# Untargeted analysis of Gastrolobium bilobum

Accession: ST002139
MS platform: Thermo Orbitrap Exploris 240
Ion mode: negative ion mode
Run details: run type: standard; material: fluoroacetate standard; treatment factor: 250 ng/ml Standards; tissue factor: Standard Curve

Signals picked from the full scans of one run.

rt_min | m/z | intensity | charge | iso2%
0.16 | 196.9021 | 1.2e5 | - | -
0.16 | 523.2789 | 1.1e5 | - | -
0.16 | 491.3744 | 9.1e4 | - | -
0.16 | 233.9361 | 6.0e4 | - | -
0.16 | 251.1291 | 5.5e4 | - | -
0.16 | 479.3746 | 4.8e4 | - | -
0.16 | 159.0662 | 3.9e4 | - | -
0.16 | 630.3866 | 1.6e5 | - | -
0.16 | 306.1095 | 1.5e5 | - | -
0.16 | 547.3147 | 1.4e5 | - | -
0.16 | 274.8910 | 1.2e5 | - | -
0.16 | 521.3554 | 1.1e5 | - | -
0.16 | 525.2942 | 1.1e5 | - | -
0.16 | 635.3669 | 1.0e5 | 1 | -
0.16 | 701.4266 | 9.7e4 | - | -
0.16 | 653.4052 | 9.3e4 | - | -
0.16 | 509.2994 | 8.6e4 | - | -
0.16 | 655.4210 | 8.1e4 | - | -
0.16 | 395.1901 | 8.0e4 | - | -
0.16 | 385.1818 | 7.3e4 | - | -
0.16 | 353.2157 | 7.3e4 | - | -
0.16 | 503.3744 | 7.1e4 | - | -
0.16 | 363.2000 | 7.0e4 | - | -
0.16 | 84.9387 | 5.1e4 | - | -
0.16 | 67.0425 | 5.1e4 | - | -
0.16 | 115.0037 | 3.7e4 | - | -
0.16 | 178.9033 | 3.5e4 | - | -
0.16 | 63.0439 | 2.6e5 | - | -
0.16 | 259.9549 | 2.0e5 | - | -
0.16 | 148.0544 | 1.9e5 | - | -
0.16 | 211.1340 | 1.8e5 | - | -
0.16 | 599.3808 | 1.7e5 | 1 | -
0.16 | 68.9958 | 1.4e5 | - | -
0.16 | 148.0502 | 1.3e5 | - | -
0.16 | 371.1534 | 9.9e4 | - | -
0.16 | 417.2720 | 8.7e4 | - | -
0.16 | 290.1397 | 7.7e4 | - | -
0.16 | 561.2934 | 6.8e4 | - | -
0.16 | 63.1555 | 6.6e4 | - | -
0.16 | 439.2889 | 6.2e4 | - | -
0.16 | 64.8213 | 5.9e4 | - | -
0.16 | 391.1806 | 5.8e4 | - | -
0.16 | 131.0350 | 5.1e4 | - | -
0.16 | 83.9310 | 4.9e4 | - | -
0.16 | 393.2466 | 4.7e4 | - | -
0.17 | 491.2693 | 2.7e5 | - | -
0.17 | 80.9748 | 2.4e5 | - | -
0.17 | 283.2642 | 2.2e5 | - | -
0.17 | 338.1609 | 1.9e5 | - | -
0.17 | 191.0197 | 1.7e5 | - | -
0.17 | 216.0877 | 1.7e5 | - | -
0.17 | 412.1923 | 1.6e5 | - | -
0.17 | 477.2540 | 1.5e5 | - | -
0.17 | 439.3067 | 1.5e5 | - | -
0.17 | 511.3277 | 1.3e5 | - | -
0.17 | 384.1655 | 1.3e5 | - | -
0.17 | 353.2013 | 1.3e5 | - | -
0.17 | 157.1234 | 1.2e5 | - | -
0.17 | 399.3226 | 1.0e5 | - | -
0.17 | 88.0040 | 9.8e4 | - | -
0.17 | 82.9719 | 9.1e4 | - | -
0.17 | 309.1536 | 6.9e4 | - | -
0.17 | 278.1529 | 6.8e4 | - | -
0.17 | 477.3582 | 5.8e4 | - | -
0.17 | 315.9381 | 4.0e4 | - | -
0.17 | 72.9931 | 3.4e4 | - | -
0.17 | 379.1949 | 2.8e5 | - | -
0.17 | 596.3344 | 2.8e5 | 1 | -
0.17 | 99.9258 | 2.7e5 | 1 | 22
0.17 | 530.0854 | 2.4e5 | - | -
0.17 | 80.9168 | 2.4e5 | - | -
0.17 | 60.7801 | 2.4e5 | - | -
0.17 | 393.1967 | 2.3e5 | 1 | -
0.17 | 78.9189 | 2.1e5 | - | -
0.17 | 503.0663 | 1.8e5 | - | -
0.17 | 277.1842 | 1.7e5 | - | -
0.17 | 572.4532 | 1.6e5 | 1 | -
0.17 | 501.0685 | 1.6e5 | - | -
0.17 | 291.2002 | 1.5e5 | - | -
0.17 | 437.2561 | 1.5e5 | - | -
0.17 | 128.9285 | 1.4e5 | - | -
0.17 | 395.1755 | 1.4e5 | - | -
0.17 | 60.5581 | 1.2e5 | - | -
0.17 | 305.2155 | 1.2e5 | - | -
0.17 | 317.2123 | 1.2e5 | - | -
0.17 | 114.9341 | 1.1e5 | - | -
0.17 | 303.1601 | 1.1e5 | - | -
0.17 | 436.2526 | 9.9e4 | - | -
0.17 | 209.1183 | 9.9e4 | - | -
0.17 | 61.0021 | 9.1e4 | - | -
0.17 | 263.1652 | 9.1e4 | - | -
0.17 | 540.9831 | 8.6e4 | - | -
0.17 | 227.0598 | 8.4e4 | - | -
0.17 | 542.4427 | 8.4e4 | - | -
0.17 | 103.0037 | 7.6e4 | - | -
0.17 | 87.0088 | 7.5e4 | - | -
0.17 | 372.3038 | 7.4e4 | - | -
0.17 | 177.0956 | 7.3e4 | - | -
0.17 | 521.3834 | 6.5e4 | - | -
0.17 | 160.9185 | 6.3e4 | - | -
